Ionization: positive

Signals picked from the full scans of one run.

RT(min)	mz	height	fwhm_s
15.13	138.977	3.6e1	24
15.13	146.977	2.7e1	15
15.13	456.451	1.9e1	3
15.13	111.692	1.3e1	4
15.13	457.442	1.1e1	5
15.14	664.670	3.7e1	5
15.14	573.516	2.1e1	7
15.14	703.664	1.7e1	4
15.15	186.976	5.0e1	10
15.15	223.989	4.6e1	5
15.15	535.500	3.2e1	9
15.15	549.514	3.0e1	2
15.15	649.628	2.3e1	3
15.15	702.671	2.0e1	4
15.15	178.986	1.2e1	5
15.15	485.473	1.0e1	4
15.15	187.975	8.1e0	5
15.15	520.474	6.0e1	6
15.15	496.480	5.9e1	10
15.15	676.657	3.7e1	7
15.15	554.434	3.0e1	4
15.15	158.962	1.9e1	7
15.15	545.482	1.6e1	7
15.16	510.492	6.4e1	8
15.16	550.523	6.2e1	18
15.16	546.491	5.2e1	13
15.16	616.571	3.7e1	31
15.16	660.628	3.2e1	3
15.16	575.523	2.7e1	5
15.16	117.960	2.6e1	12
15.16	101.962	2.4e1	2
15.16	645.606	1.8e1	4
15.16	185.987	1.5e1	6
15.17	604.569	5.6e1	7
15.17	662.642	4.4e1	7
15.17	468.447	3.1e1	15
15.17	559.503	1.8e1	3
15.17	102.503	1.6e1	12
15.17	125.969	1.1e1	5
15.18	508.476	6.6e1	19
15.18	606.581	5.8e1	8
15.18	565.540	2.9e1	5
15.18	561.513	2.6e1	6
15.18	114.016	2.3e1	3
15.18	718.702	1.4e1	6
15.19	100.010	6.2e1	44
15.19	624.624	3.9e1	3
15.19	581.564	3.0e1	3
15.19	642.597	2.7e1	7
15.19	464.408	1.6e1	5
15.19	124.964	1.4e1	6
15.19	167.978	1.0e1	4
15.20	115.964	4.9e1	20
15.20	101.506	4.3e1	29
15.20	577.542	2.8e1	3
15.20	533.483	2.7e1	4
15.20	509.491	2.6e1	4
15.20	530.460	2.3e1	4
15.20	589.550	2.1e1	6
15.20	510.380	1.8e1	3
15.20	302.892	1.2e1	3
15.20	546.500	4.8e1	5
15.20	567.557	3.1e1	19
15.20	523.485	2.8e1	4
15.20	633.613	2.7e1	7
15.20	514.521	1.7e1	4
15.20	693.695	1.1e1	4
15.21	494.469	5.2e1	12
15.21	145.952	5.2e1	9
15.21	661.631	2.3e1	9
15.21	113.963	1.8e1	15
15.22	592.566	5.8e1	5
15.22	540.537	5.7e1	10
15.22	650.634	3.8e1	4
15.22	507.460	3.4e1	4
15.22	500.499	2.2e1	4
15.22	683.641	1.9e1	4
15.22	675.649	1.5e1	5
15.22	313.898	1.3e1	6
15.22	754.677	1.1e1	3
15.22	488.420	9.0e0	5
15.23	580.578	6.5e1	4
15.23	142.987	4.3e1	14
15.23	638.642	4.0e1	19
15.23	688.656	3.3e1	4
15.23	245.879	2.7e1	4
15.23	678.680	2.5e1	3
15.24	592.576	6.6e1	5
15.24	594.589	6.4e1	6
15.24	243.879	6.3e1	7
15.24	596.595	5.4e1	6
15.24	572.508	3.5e1	7
15.24	547.491	2.6e1	4
15.24	645.575	2.2e1	5
15.25	507.261	5.4e1	25
15.25	157.082	5.1e1	22
15.25	110.015	2.5e1	17
15.25	631.590	2.5e1	4
15.25	698.649	2.1e1	5
15.25	313.896	1.8e1	6
